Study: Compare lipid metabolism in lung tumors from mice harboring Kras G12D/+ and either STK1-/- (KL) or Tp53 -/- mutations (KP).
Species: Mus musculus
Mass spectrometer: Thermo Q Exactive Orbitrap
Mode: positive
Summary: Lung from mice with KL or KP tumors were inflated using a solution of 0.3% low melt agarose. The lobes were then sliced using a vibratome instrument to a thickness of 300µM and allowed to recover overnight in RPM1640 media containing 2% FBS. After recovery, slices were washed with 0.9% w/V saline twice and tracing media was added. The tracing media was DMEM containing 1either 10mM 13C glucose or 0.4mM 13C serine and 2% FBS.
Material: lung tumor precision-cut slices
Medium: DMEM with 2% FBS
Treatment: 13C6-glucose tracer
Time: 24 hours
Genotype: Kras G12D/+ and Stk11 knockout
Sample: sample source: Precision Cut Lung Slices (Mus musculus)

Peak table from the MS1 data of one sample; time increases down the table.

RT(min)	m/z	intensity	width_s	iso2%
13.36	1547.243	2.3e6	7	-
13.36	630.545	1.9e6	7	-
13.37	818.700	1.0e7	16	-
13.37	825.723	6.4e6	9	-
13.37	827.730	5.4e6	10	85
13.37	823.716	5.1e6	7	-
13.37	1632.382	1.6e6	6	47
13.37	835.758	1.3e6	21	-
13.37	1648.343	1.3e6	6	-
13.37	1584.314	1.1e6	6	-
13.37	831.607	1.1e6	8	-
13.39	576.571	3.4e6	6	-
13.39	833.749	2.2e6	16	-
13.39	1593.266	2.0e6	5	61
13.39	1638.345	1.2e6	6	-
13.39	552.571	1.2e6	5	-
13.40	823.742	9.0e6	9	-
13.40	1630.374	7.9e6	5	-
13.40	826.726	3.3e6	10	-
13.40	594.581	2.9e6	6	23
13.40	830.606	2.1e6	6	-
13.40	1635.419	1.9e6	4	45
13.40	1649.346	1.5e6	6	-
13.40	1679.340	1.2e6	7	-
13.40	623.542	1.1e6	5	-
13.40	851.640	2.8e6	15	-
13.40	1548.249	1.9e6	8	-
13.40	1604.309	1.1e6	4	-
13.41	618.545	3.8e6	6	-
13.42	822.638	1.6e6	8	-
13.42	1026.773	1.2e6	8	-
13.43	790.633	5.4e6	8	-
13.43	793.644	2.7e6	6	53
13.43	852.645	1.9e6	8	-
13.43	542.514	1.0e6	5	-
13.44	824.614	5.0e6	5	-
13.44	756.588	2.9e6	8	-
13.44	619.548	1.6e6	7	-
13.45	869.674	3.9e6	7	48
13.45	848.650	3.6e6	10	-
13.45	785.652	1.1e6	17	-
13.46	609.630	1.2e7	4	11
13.46	787.605	1.0e6	16	-
13.47	866.663	1.1e7	8	19
13.47	806.607	6.2e6	9	-
13.47	626.635	1.8e6	4	-
13.47	644.561	1.3e6	6	-
13.47	956.856	1.1e6	12	-
13.47	800.653	5.8e6	12	27
13.47	582.557	2.2e6	5	-
13.47	768.554	1.7e6	11	-
13.47	848.761	1.7e6	15	-
13.47	594.546	1.1e6	8	-
13.47	596.604	1.1e6	5	-
13.48	613.631	1.2e7	6	-
13.48	569.514	1.2e7	6	-
13.48	609.617	9.0e6	6	-
13.48	595.570	7.1e6	6	-
13.48	607.611	6.6e6	5	-
13.48	617.644	6.5e6	6	-
13.48	610.621	6.3e6	5	-
13.48	614.571	4.7e6	5	22
13.48	593.563	4.1e6	6	-
13.48	788.615	2.9e6	15	-
13.48	874.670	2.8e6	6	-
13.48	826.659	2.4e6	6	-
13.48	606.546	2.4e6	6	-
13.48	1163.013	2.3e6	5	-
13.48	608.553	1.5e6	7	-
13.48	580.551	1.3e6	5	-
13.48	626.610	1.2e6	4	-
13.48	661.648	1.0e6	4	-
13.49	611.624	1.1e7	6	-
13.49	615.637	1.1e7	6	-
13.49	598.580	1.1e7	5	-
13.49	558.526	6.4e6	5	-
13.49	584.614	4.4e6	5	-
13.49	594.567	4.1e6	5	-
13.49	592.499	3.8e6	6	-
13.49	654.563	2.6e6	5	-
13.49	624.556	1.3e6	12	-
13.50	561.537	1.3e7	5	-
13.50	572.524	1.1e7	5	9
13.50	572.573	1.1e7	5	-
13.50	573.577	8.0e6	5	-
13.50	596.574	6.3e6	6	-
13.50	649.608	4.0e6	6	-
13.50	607.469	2.1e6	5	-
13.50	584.564	2.1e6	6	-
13.50	604.540	1.6e6	7	-
13.50	1166.022	1.6e6	5	-
13.51	575.584	1.1e7	5	-
13.51	582.607	1.1e7	5	-
13.51	606.608	3.7e6	6	-
13.51	807.610	3.2e6	7	-
13.51	619.651	2.3e6	6	-
13.51	610.479	2.1e6	5	-
13.51	512.502	2.0e6	5	-
13.51	571.520	1.8e6	4	-
13.51	646.598	1.7e6	5	-
13.51	539.543	1.3e6	4	-
13.51	1160.002	1.3e6	4	-
13.51	627.566	1.2e6	6	-
13.52	594.506	9.6e6	5	-
13.52	559.530	7.8e6	5	-
13.52	782.606	5.1e6	7	-
13.52	774.601	2.5e6	10	-
13.52	550.490	1.9e6	6	-
13.52	521.533	1.4e6	5	-
13.52	607.548	1.1e6	5	-
13.52	651.553	1.1e6	5	-
13.52	522.536	1.0e6	5	-
13.53	819.703	1.2e7	15	35
13.53	591.495	9.8e6	6	-
13.53	831.743	3.9e6	15	-
13.53	519.526	1.9e6	5	-
13.53	537.537	1.9e6	4	-
13.53	517.520	1.8e6	5	-
13.53	530.513	1.6e6	4	-
13.53	523.540	1.5e6	2	-
13.53	879.745	1.4e6	8	-
13.53	893.681	1.2e6	11	-
13.53	515.512	1.2e6	4	-
13.53	1079.945	1.2e6	14	-
13.54	544.530	1.1e7	6	9
13.54	819.659	3.4e6	9	38
13.54	972.800	2.8e6	16	37
13.54	835.759	2.4e6	11	-
13.54	786.682	1.3e6	4	-
13.54	645.544	1.2e6	7	-
13.54	977.761	1.1e6	7	-
13.54	520.530	1.1e6	5	-
13.55	838.631	1.1e6	14	-
13.56	917.700	3.6e6	13	-
13.57	974.750	1.1e7	6	28
13.57	1050.773	2.4e6	4	-
13.57	624.608	1.1e6	8	-
13.57	846.621	1.0e6	4	-
13.57	979.852	1.0e6	8	-
13.57	926.780	1.0e6	12	-
13.59	956.739	1.8e6	6	-
13.59	830.709	1.5e6	6	-
13.59	836.726	1.4e6	5	-
13.59	938.793	1.2e6	14	-
13.60	850.668	8.8e6	8	-
13.60	902.728	8.4e6	13	-
13.60	800.616	6.3e6	8	19
13.60	833.711	5.8e6	6	21
13.60	861.681	2.2e6	7	-
13.60	812.697	1.7e6	6	-
13.60	650.644	1.6e6	5	-
13.60	725.531	1.5e6	17	-
13.60	884.769	1.3e6	3	-
13.60	712.588	1.1e6	13	-
13.60	632.561	1.1e6	7	-
13.60	808.621	1.0e6	8	-
13.61	647.500	7.4e6	6	-
13.61	568.530	4.3e6	6	-
13.61	876.872	2.9e6	23	-
13.61	881.889	1.9e6	22	-
13.61	930.830	1.1e6	5	-
13.61	908.828	1.0e6	17	-
13.61	663.475	1.3e6	7	-
13.61	806.761	1.2e6	15	-
13.62	618.574	2.1e6	5	-
13.62	913.843	1.9e6	24	-
13.63	598.540	7.3e6	6	-
13.63	803.731	5.7e6	6	89
13.63	620.521	5.7e6	6	-
13.63	625.600	5.5e6	6	-
13.63	807.745	4.5e6	5	40
13.63	848.615	3.2e6	4	-
13.63	596.583	2.3e6	5	-
13.63	798.682	1.8e6	6	-
13.63	852.674	1.7e6	6	-
13.63	599.608	1.2e6	6	-
13.63	709.549	1.1e6	12	-
13.64	617.511	8.5e6	6	10
13.64	595.529	8.0e6	6	15
13.64	627.606	6.9e6	6	-
13.64	596.597	6.4e6	5	-
13.64	832.240	5.2e6	5	54
13.64	871.856	4.1e6	24	-
13.64	623.593	3.5e6	5	-
13.64	879.882	3.0e6	24	-
13.64	799.718	2.9e6	5	-
13.64	878.879	2.3e6	21	-
13.64	802.726	2.2e6	4	-
13.64	622.589	1.6e6	6	-
13.64	705.661	1.4e6	7	-
13.64	811.758	1.1e6	5	-
13.65	590.563	6.1e6	5	107
13.65	826.668	5.6e6	9	14
13.65	890.663	4.5e6	7	-
13.65	648.555	3.0e6	6	-
13.65	624.596	2.6e6	6	-
13.65	684.568	2.4e6	5	-
13.65	797.712	2.2e6	5	-
13.65	1314.202	2.2e6	4	37
13.65	933.810	2.1e6	23	-
13.65	587.553	1.9e6	2	-
13.65	817.778	1.6e6	3	86
13.65	864.646	1.2e6	4	-
13.65	634.623	1.1e6	7	-
13.66	594.576	4.8e6	6	-
13.66	1292.219	3.8e6	5	48
13.66	588.556	3.5e6	5	-
13.66	598.604	3.1e6	5	-
13.66	610.592	3.0e6	7	-
13.66	621.586	2.3e6	5	-
13.66	652.633	1.5e6	6	-
13.66	773.653	1.2e6	5	-
13.66	660.660	1.1e6	5	-
13.67	664.578	2.7e6	5	-
13.67	759.573	2.2e6	16	-
13.67	645.545	2.0e6	3	-
13.67	706.665	1.3e6	5	-
13.67	642.650	1.0e6	4	-
13.68	874.632	3.2e6	5	-
13.68	832.757	2.8e6	7	-
13.68	640.624	2.1e6	7	-
13.68	650.561	1.5e6	5	-
13.68	537.515	1.4e6	8	-
13.68	883.896	1.2e6	12	-
13.68	1628.376	1.2e6	4	-
13.68	633.558	1.1e6	7	-
13.68	830.750	4.2e6	8	-
13.68	845.673	3.6e6	8	33
13.68	1076.789	2.4e6	7	-
13.68	611.595	1.6e6	5	-
13.69	827.740	1.0e7	8	84
13.69	1630.391	2.5e6	4	68
13.69	909.831	1.2e6	18	-
13.69	633.619	1.2e6	7	-
13.69	911.839	1.2e6	12	-
13.70	881.778	6.6e6	22	-
13.70	831.753	6.0e6	8	-
13.70	906.821	3.8e6	24	-
13.70	1002.774	2.8e6	8	-
13.70	915.851	1.7e6	23	-
13.71	824.616	8.5e6	6	-
13.71	825.733	8.2e6	7	-
13.71	823.726	6.8e6	8	-
13.71	833.760	3.4e6	8	-
13.71	932.807	3.2e6	21	-
13.71	1616.375	1.4e6	5	-
13.72	856.805	9.6e6	23	-
13.72	874.725	1.6e6	18	-
13.72	572.552	1.4e6	7	-
13.72	1078.796	1.0e6	5	-
13.73	823.666	4.2e6	8	-
13.73	705.568	2.7e6	6	42
13.73	672.555	1.9e6	6	-
13.73	912.840	1.7e6	23	-
13.73	888.801	1.2e6	27	-
13.73	917.732	1.1e6	9	-
13.74	916.678	8.3e6	8	21
13.74	669.545	4.8e6	6	-
13.74	691.527	2.0e6	6	-
13.74	652.538	1.8e6	5	-
13.74	639.475	1.4e6	6	-
13.74	660.614	1.1e6	7	-
13.75	623.501	8.5e6	6	-
13.75	622.613	7.6e6	6	25
13.75	869.849	6.4e6	24	-
13.75	873.862	4.3e6	23	-
13.75	825.620	4.0e6	7	-
13.75	659.611	1.7e6	6	-
13.75	661.617	1.2e6	6	-
13.75	583.508	1.1e6	6	-
13.75	864.832	1.2e7	24	-
13.75	665.490	6.4e6	6	-
13.75	703.561	2.9e6	5	-
13.75	919.688	1.2e6	6	-
13.75	700.550	1.0e6	4	-
13.76	905.817	9.7e6	23	-
13.76	859.815	9.1e6	22	-
13.76	668.561	6.4e6	6	-
13.76	590.586	1.4e6	5	-
13.76	1052.789	1.3e6	7	-
13.77	866.663	8.3e6	8	19
13.77	877.876	4.0e6	21	-
13.77	908.769	3.8e6	25	-
13.77	608.598	1.7e6	5	-
13.77	907.824	1.6e6	19	-
13.77	950.796	1.4e6	17	-
13.77	740.523	1.4e6	7	-
13.77	891.811	1.2e6	24	-
13.78	962.757	1.5e6	5	-
13.79	880.775	1.0e7	24	-
13.79	996.801	1.0e7	17	-
13.79	857.808	5.2e6	25	-
13.79	875.869	4.5e6	24	-
13.79	870.853	4.0e6	20	-
13.79	874.866	3.1e6	20	-
13.79	878.758	1.3e6	10	-
13.79	849.682	1.2e6	15	-
13.79	978.848	1.2e6	18	-
13.79	958.785	1.1e6	13	-
13.80	866.839	9.0e6	24	-
13.80	765.612	1.6e6	5	-
13.80	750.709	1.2e6	11	-
13.80	807.573	1.2e6	30	-
13.81	599.503	2.0e6	7	-
13.81	753.720	1.9e6	10	-
13.81	876.684	1.6e6	9	-
13.81	759.740	1.1e6	11	-
13.81	826.632	5.6e6	9	18
13.81	1028.789	3.2e6	6	26
13.81	909.773	2.5e6	14	-
13.82	998.808	3.1e6	13	-
13.82	885.810	1.2e6	16	-
13.83	808.621	4.4e6	12	-
13.83	751.713	2.3e6	10	-
13.83	692.600	1.9e6	7	-
13.83	757.733	1.6e6	9	-
13.83	693.604	1.5e6	8	-
13.83	694.609	1.3e6	7	-
13.83	624.555	1.2e6	12	-
13.83	674.571	1.1e6	14	-
13.84	667.527	7.3e6	6	14
13.84	648.555	5.7e6	5	-
13.84	744.689	5.5e6	10	29
13.84	672.628	5.3e6	6	-
13.84	747.699	2.4e6	10	-
13.84	712.587	1.7e6	7	-
13.84	754.723	1.1e6	9	-
13.85	654.617	3.6e6	6	-
13.85	772.273	2.2e6	6	-
13.85	670.537	1.8e6	6	-
13.86	679.561	2.1e6	5	75
13.86	773.274	1.9e6	5	-
13.86	752.716	1.3e6	12	-
13.87	743.686	1.2e7	10	-
13.87	630.618	9.0e6	8	20
13.87	706.538	5.2e6	38	-
13.87	855.742	2.9e6	12	-
13.87	749.706	2.4e6	9	-
13.87	676.550	1.7e6	6	79
13.87	755.726	1.6e6	9	-
13.87	748.703	1.4e6	11	-
13.87	964.772	1.3e6	4	-
13.87	774.636	1.2e6	10	-
13.88	951.741	7.6e6	13	27
13.88	740.676	4.9e6	10	35
13.88	871.689	4.0e6	8	-
13.88	653.550	3.2e6	7	-
13.88	608.551	2.2e6	12	-
13.88	641.490	2.1e6	5	-
13.88	884.806	2.0e6	17	-
13.88	748.528	1.9e6	14	-
13.88	934.836	1.5e6	13	-
13.88	759.609	1.3e6	9	-
13.88	675.532	1.2e6	5	-
13.88	729.577	1.2e6	8	91
13.88	738.603	1.2e6	9	-
13.88	670.576	1.1e7	5	14
13.88	812.543	3.0e6	21	-
13.88	967.715	2.5e6	12	-
13.88	932.768	2.4e6	12	-
13.89	643.527	4.2e6	8	-
13.89	565.519	2.3e6	7	-
13.90	856.745	2.0e6	16	-
13.90	600.556	1.3e6	7	-
13.90	741.613	1.1e6	6	-
13.90	900.648	1.1e6	7	-
13.91	655.561	3.8e6	6	-
13.91	656.563	2.9e6	9	-
13.91	758.605	2.6e6	8	-
13.91	568.529	2.5e6	5	-
13.91	621.546	2.1e6	4	-
13.91	654.555	1.8e6	8	-
13.91	903.784	1.2e6	9	-
13.92	657.567	5.1e6	8	66
13.92	646.537	1.5e6	8	-
13.92	669.607	1.0e6	11	-
13.93	841.716	7.4e6	7	-
13.93	929.758	2.1e6	9	-
13.93	652.551	2.1e6	6	-
13.93	943.865	1.0e6	13	-
13.94	523.508	2.4e6	5	-
13.94	810.636	1.0e6	8	-
13.95	942.694	4.2e6	7	-
13.95	541.519	1.6e6	5	-
13.95	874.653	1.4e6	19	-
13.95	582.545	1.3e6	6	-
13.95	762.528	1.2e6	38	-
13.95	634.613	1.1e7	6	11
13.95	616.602	8.7e6	6	14
13.95	652.642	8.1e6	5	47
13.95	834.789	4.0e6	14	18
13.95	893.700	3.7e6	11	-
13.95	658.662	3.3e6	5	-
13.95	950.818	2.8e6	17	-
13.95	656.655	2.5e6	5	-
13.95	664.682	2.4e6	5	60
13.95	707.541	2.2e6	29	-
13.95	938.848	2.0e6	14	-
13.95	883.771	1.6e6	9	-
13.95	830.663	1.5e6	10	-
